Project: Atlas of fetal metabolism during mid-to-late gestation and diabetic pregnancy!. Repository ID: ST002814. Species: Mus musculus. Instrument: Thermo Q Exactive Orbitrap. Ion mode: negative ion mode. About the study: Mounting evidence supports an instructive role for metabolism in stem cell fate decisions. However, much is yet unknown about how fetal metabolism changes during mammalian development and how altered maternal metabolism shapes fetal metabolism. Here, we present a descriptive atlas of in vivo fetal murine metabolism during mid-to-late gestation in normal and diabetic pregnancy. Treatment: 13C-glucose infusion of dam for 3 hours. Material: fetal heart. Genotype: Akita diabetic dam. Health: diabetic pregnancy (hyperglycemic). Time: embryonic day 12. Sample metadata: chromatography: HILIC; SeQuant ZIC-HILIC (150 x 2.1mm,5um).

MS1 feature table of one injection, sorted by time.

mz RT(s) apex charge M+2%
399.0535 315 1.5e5 - -
407.0671 315 1.3e5 - -
599.1256 315 1.1e5 - -
821.1521 315 1.1e5 1 -
832.1953 315 1.0e5 1 -
182.9711 315 9.2e4 - -
843.1344 315 9.1e4 1 -
199.0213 315 8.8e4 - -
323.0196 315 7.8e4 - -
199.0112 315 7.6e4 - -
199.0515 315 7.2e4 - -
199.0593 315 5.8e4 - -
434.1586 315 5.7e4 - -
102.0182 315 5.5e4 - -
398.9864 315 5.0e4 - -
637.0804 315 4.9e4 - -
399.1396 315 4.1e4 - -
317.0173 315 3.2e4 - -
132.1014 315 3.1e4 - -
182.9277 315 2.9e4 - -
399.0383 315 2.5e4 - -
297.0137 315 2.4e4 - -
217.1071 315 2.2e4 - -
230.9852 315 2.0e4 - -
391.1487 315 1.9e4 - -
859.1048 315 1.6e4 - -
155.0700 315 1.6e4 - -
151.0148 315 1.5e4 - -
643.0898 318 1.1e5 1 -
187.0596 318 6.6e4 - -
191.0258 318 5.6e4 - -
486.2844 318 5.6e4 - -
810.2133 318 5.3e4 1 -
437.0385 318 4.8e4 - -
236.9924 318 4.7e4 - -
503.0546 318 3.3e4 - -
433.0192 318 2.6e4 - -
254.5710 318 2.5e4 - -
199.2608 318 2.5e4 - -
190.9826 318 2.1e4 - -
193.1067 318 1.9e4 - -
280.9822 318 1.9e4 - -
180.9882 318 1.8e4 - -
261.1487 318 1.7e4 - -
129.9988 318 1.7e4 - -
570.1655 318 1.5e4 - -
213.1485 318 1.4e4 - -
143.0110 318 1.3e4 - -
665.0716 318 1.1e4 - -
99.0071 321 1.2e5 - -
182.9544 321 8.7e4 - -
391.0315 321 6.9e4 - -
315.0018 321 6.4e4 - -
202.0441 321 3.3e4 - -
821.2559 321 2.6e4 - -
510.1491 321 2.4e4 - -
184.9682 321 2.3e4 - -
629.0935 321 1.7e4 - -
843.2378 321 1.6e4 - -
261.0051 321 1.4e4 - -
659.0605 321 1.4e4 - -
461.1162 321 1.2e4 - -
443.0452 325 1.2e5 - -
242.0772 325 8.6e4 - -
632.1494 325 8.3e4 - -
413.0452 325 7.2e4 - -
191.0112 325 6.5e4 - -
146.0807 325 5.1e4 - -
324.0513 325 4.3e4 - -
129.0338 325 4.1e4 - -
280.0678 325 3.6e4 - -
182.8956 325 3.6e4 - -
854.1765 325 3.5e4 - -
613.0892 325 3.3e4 - -
254.9943 325 3.3e4 - -
191.0074 325 3.1e4 - -
129.0228 325 3.1e4 - -
190.9477 325 3.0e4 - -
408.0714 325 2.8e4 - -
129.0123 325 2.8e4 - -
191.0368 325 2.6e4 - -
191.0300 325 2.4e4 - -
239.0166 325 2.4e4 - -
172.9970 325 2.3e4 - -
200.0019 325 1.6e4 - -
182.9417 325 1.5e4 - -
172.0964 325 1.4e4 - -
191.0468 328 7.5e4 - -
576.1611 328 6.2e4 - -
402.1060 328 4.4e4 - -
480.1117 328 2.3e4 - -
363.1051 328 2.2e4 - -
373.1004 328 1.8e4 - -
465.0267 328 1.7e4 - -
216.0980 328 1.6e4 - -
236.1728 328 1.2e4 - -
388.0802 331 1.1e5 - -
116.0338 331 9.0e4 - -
190.9880 331 7.2e4 - -
173.0552 331 6.7e4 - -
199.0763 331 6.1e4 - -
422.1416 331 5.2e4 - -
621.2112 331 3.7e4 - -
129.0013 331 3.5e4 - -
432.1060 331 3.2e4 - -
393.1157 331 3.0e4 - -
191.0549 331 2.9e4 - -
184.9513 331 2.6e4 - -
305.0010 331 2.4e4 - -
351.0698 331 2.3e4 - -
208.0271 331 2.3e4 - -
654.1312 331 2.2e4 - -
279.0977 331 2.0e4 - -
116.0558 331 1.9e4 - -
93.0437 331 1.9e4 - -
183.1013 331 1.2e4 - -
113.0341 331 1.1e4 - -
485.2807 334 1.2e5 - -
261.0114 334 7.6e4 - -
373.0018 334 5.6e4 - -
152.5332 334 5.4e4 - -
152.9943 334 4.6e4 - -
435.0877 334 4.0e4 - -
326.9827 334 3.2e4 - -
230.0094 334 3.1e4 - -
191.0884 334 3.0e4 - -
286.9907 334 2.8e4 - -
155.0101 334 2.6e4 - -
547.2810 334 2.6e4 - -
420.1267 334 2.6e4 - -
410.0622 334 1.9e4 - -
643.1933 334 1.6e4 - -
296.2585 334 1.6e4 - -
126.0017 334 1.6e4 - -
346.0331 334 1.5e4 - -
141.0542 334 1.5e4 - -
226.9530 334 1.3e4 - -
125.0593 334 1.3e4 - -
148.0319 334 1.3e4 - -
329.0868 334 1.2e4 - -
294.9925 337 1.1e5 - -
480.1386 337 9.3e4 1 -
239.5657 337 9.2e4 2 -
241.0497 337 9.2e4 1 -
433.1215 337 8.1e4 - -
183.0284 337 4.1e4 - -
171.0762 337 3.5e4 - -
185.0557 337 3.4e4 - -
213.0006 337 3.4e4 - -
425.1037 337 3.1e4 - -
374.1015 337 2.9e4 - -
293.9965 337 2.8e4 - -
398.0990 337 2.6e4 - -
302.1348 337 1.9e4 - -
171.0399 337 1.5e4 - -
150.0406 340 8.1e4 - -
128.0702 340 6.4e4 - -
391.5701 340 4.8e4 - -
152.0008 340 3.6e4 - -
454.0880 340 1.9e4 - -
372.9696 340 1.9e4 - -
153.0292 340 1.8e4 - -
356.0909 340 1.6e4 - -
252.9931 340 1.5e4 - -
254.0694 340 1.3e4 - -
316.0438 340 1.2e4 - -
784.1479 343 1.1e5 1 -
168.0765 343 9.0e4 - -
377.1407 343 6.8e4 - -
151.0246 343 6.0e4 - -
215.0463 343 4.7e4 - -
290.0284 343 4.0e4 - -
355.0968 343 4.0e4 - -
192.0867 343 3.5e4 - -
272.0179 343 3.5e4 - -
312.0102 343 2.6e4 - -
166.0603 343 2.5e4 - -
421.1670 343 2.4e4 - -
455.0956 343 2.2e4 - -
156.9418 343 2.0e4 - -
108.0279 343 1.9e4 - -
266.0100 343 1.8e4 - -
172.0228 343 1.7e4 - -
166.0213 343 1.5e4 - -
228.9311 343 1.5e4 - -
105.0178 347 2.0e5 - -
206.0456 347 1.8e5 - -
149.0440 347 1.7e5 - -
250.0358 347 1.5e5 - -
182.9562 347 7.4e4 - -
233.0769 347 6.8e4 - -
122.9661 347 6.7e4 - -
188.9381 347 3.8e4 - -
143.0447 347 3.5e4 - -
166.9560 347 2.6e4 - -
166.0459 347 2.5e4 - -
167.0524 347 2.5e4 - -
189.0031 347 2.0e4 - -
365.1213 347 1.7e4 - -
138.9400 347 1.5e4 - -
